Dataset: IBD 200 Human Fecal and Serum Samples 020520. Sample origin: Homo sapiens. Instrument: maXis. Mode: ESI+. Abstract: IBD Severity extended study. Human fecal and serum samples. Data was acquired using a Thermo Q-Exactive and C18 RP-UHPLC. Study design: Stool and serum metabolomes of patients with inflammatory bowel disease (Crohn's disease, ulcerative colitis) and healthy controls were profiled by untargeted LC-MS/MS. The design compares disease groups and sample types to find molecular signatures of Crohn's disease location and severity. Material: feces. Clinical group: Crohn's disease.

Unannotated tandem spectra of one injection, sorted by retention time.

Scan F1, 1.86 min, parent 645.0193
strong (>30%): 643.2430
medium (5-30%): 645.0182

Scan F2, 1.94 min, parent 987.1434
strong (>30%): 349.0852 622.0302 208.0429
medium (5-30%): 350.0895 366.1145 114.0006 623.0437 160.0416 305.0934 165.0699
weak (<5%): 351.0857 367.1129

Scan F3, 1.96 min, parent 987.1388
strong (>30%): 349.0855 622.0302 208.0430
medium (5-30%): 366.1125 350.0895 114.0017 351.0865 623.0301
weak (<5%): 209.0452

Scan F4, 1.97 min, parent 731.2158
strong (>30%): 349.0854 114.0005 208.0451
medium (5-30%): 350.0926 366.1128 211.0704 160.0421 215.0512 209.0456 410.0961 234.0190 70.0668 622.0444
weak (<5%): 163.0174

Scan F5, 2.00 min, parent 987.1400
strong (>30%): 349.0863 622.0287 208.0437
medium (5-30%): 350.0883 366.1138 114.0009 623.0358 351.0859
weak (<5%): 211.0715

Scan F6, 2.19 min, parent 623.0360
strong (>30%): 623.0319 540.0057
medium (5-30%): 558.0167 477.9908 475.9950 455.9865 393.9727 415.9736 331.9527 541.0073 413.9771 143.0713 351.9648 289.9470

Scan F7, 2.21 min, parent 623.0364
strong (>30%): 623.0317 540.0054
medium (5-30%): 477.9893 558.0172 475.9959 393.9703 455.9888 413.9752 415.9739 541.0131 331.9531 351.9622
weak (<5%): 478.9956 143.0714

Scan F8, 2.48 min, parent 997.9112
strong (>30%): 204.0893
medium (5-30%): 366.1418 205.0954 221.1044 279.1442 143.0710 383.1549 186.0745 528.1906 603.2372 138.0565 367.1451 168.0631 441.1971

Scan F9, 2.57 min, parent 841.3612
strong (>30%): 143.0711 203.0926
medium (5-30%): 221.1038 185.0836 155.0728 97.0284 144.0755 279.1429 441.1953 626.7914 167.0781
weak (<5%): 366.1370 604.4954 645.2454

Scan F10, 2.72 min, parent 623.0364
strong (>30%): 623.0323 540.0068
medium (5-30%): 477.9920 558.0181 393.9714 475.9937 455.9866 541.0087 415.9705 331.9529 413.9809 351.9597
weak (<5%): 457.9874 559.0181

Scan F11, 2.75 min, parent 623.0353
strong (>30%): 623.0319 540.0074 477.9896
medium (5-30%): 558.0159 475.9946 455.9870 393.9714 541.0125 415.9734 413.9757 351.9584 331.9540
weak (<5%): 289.9438 353.9599

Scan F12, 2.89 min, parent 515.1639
strong (>30%): 199.0765 254.0822
medium (5-30%): 122.0614 226.0876 160.0439 200.0822 255.0871 227.0906 162.0564 339.1011 274.0859
weak (<5%): 219.0735
